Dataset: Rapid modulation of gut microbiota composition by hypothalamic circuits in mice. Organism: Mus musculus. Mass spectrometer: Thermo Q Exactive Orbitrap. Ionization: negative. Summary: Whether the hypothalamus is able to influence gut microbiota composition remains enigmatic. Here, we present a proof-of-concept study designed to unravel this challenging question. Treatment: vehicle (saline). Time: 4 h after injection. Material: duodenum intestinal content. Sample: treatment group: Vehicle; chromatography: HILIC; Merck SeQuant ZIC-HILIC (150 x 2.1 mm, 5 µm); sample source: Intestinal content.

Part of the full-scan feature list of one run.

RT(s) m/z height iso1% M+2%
84 145.052 7.2e5 - -
84 375.275 6.4e5 18 -
84 389.255 5.5e5 - -
84 144.925 4.9e5 - -
84 100.935 2.1e5 - -
84 173.083 2.1e5 - -
84 94.005 1.9e5 - -
84 356.219 1.6e5 - -
84 334.151 1.3e5 - -
84 165.031 1.3e5 - -
84 68.994 1.1e5 - -
84 232.029 9.6e4 - -
84 140.037 5.1e4 - -
87 467.299 7.3e5 - -
87 255.160 7.1e5 - -
87 195.034 4.4e5 - -
87 176.040 3.5e5 - -
87 565.285 2.5e5 - -
87 191.011 1.7e5 - -
87 163.041 9.2e4 - -
87 182.923 6.9e4 - -
91 243.124 7.1e5 - -
91 249.044 6.6e5 - -
91 230.998 6.4e5 - -
91 403.235 5.5e5 - -
91 374.201 4.1e5 - -
91 217.109 3.5e5 - -
91 391.180 3.3e5 - -
91 407.174 3.1e5 - -
91 301.166 2.8e5 - -
91 118.905 2.4e5 - -
91 116.908 2.1e5 - -
91 142.052 2.0e5 - -
91 187.062 1.7e5 - -
91 91.991 1.6e5 - -
91 223.065 1.4e5 - -
91 279.055 1.4e5 - -
91 311.169 9.6e4 - -
91 151.041 9.1e4 - -
94 421.200 6.9e5 - -
94 372.186 6.5e5 - -
94 235.028 6.0e5 - -
94 583.295 4.8e5 - -
94 120.998 4.7e5 - -
94 279.091 2.3e5 - -
94 449.222 2.1e5 - -
94 416.211 2.1e5 - -
94 291.091 1.8e5 - -
94 126.953 1.7e5 - -
97 278.106 6.0e5 - -
97 203.050 5.5e5 - -
97 188.951 4.2e5 - -
97 399.203 3.2e5 - -
97 404.045 2.8e5 - -
97 465.322 2.3e5 - -
97 75.009 1.1e5 - -
97 244.138 1.1e5 - -
97 391.270 8.5e4 - -
97 84.944 6.1e4 - -
97 82.947 5.0e4 - -
100 260.023 6.2e5 - -
100 208.986 5.8e5 - -
100 413.218 5.4e5 - -
100 469.281 4.4e5 - -
100 236.005 4.1e5 - -
100 353.034 4.0e5 - -
100 400.180 2.5e5 - -
100 349.133 1.7e5 - -
100 241.087 1.6e5 - -
100 243.968 9.7e4 - -
104 128.934 7.9e5 - -
104 261.007 4.2e5 - -
104 379.213 2.1e5 - -
104 300.057 2.0e5 - -
104 275.035 1.8e5 - -
104 166.016 1.7e5 - -
104 229.006 1.7e5 - -
104 836.339 1.6e5 - -
104 261.134 1.6e5 - -
104 358.170 9.7e4 - -
104 289.165 7.8e4 - -
104 140.011 7.5e4 - -
104 389.164 6.9e4 - -
107 133.052 5.5e5 - -
107 407.177 5.1e5 - -
107 188.094 4.7e5 - -
107 275.023 3.5e5 - -
107 415.198 3.1e5 - -
107 492.278 2.6e5 33 -
107 182.998 2.4e5 - -
107 84.010 1.9e5 - -
107 230.103 1.4e5 - -
110 273.037 7.5e5 - -
110 629.335 4.9e5 36 -
110 152.988 4.5e5 - -
110 71.014 3.8e5 - -
110 418.227 2.0e5 - -
110 152.036 1.5e5 - -
110 425.182 1.5e5 - -
110 127.041 1.4e5 - -
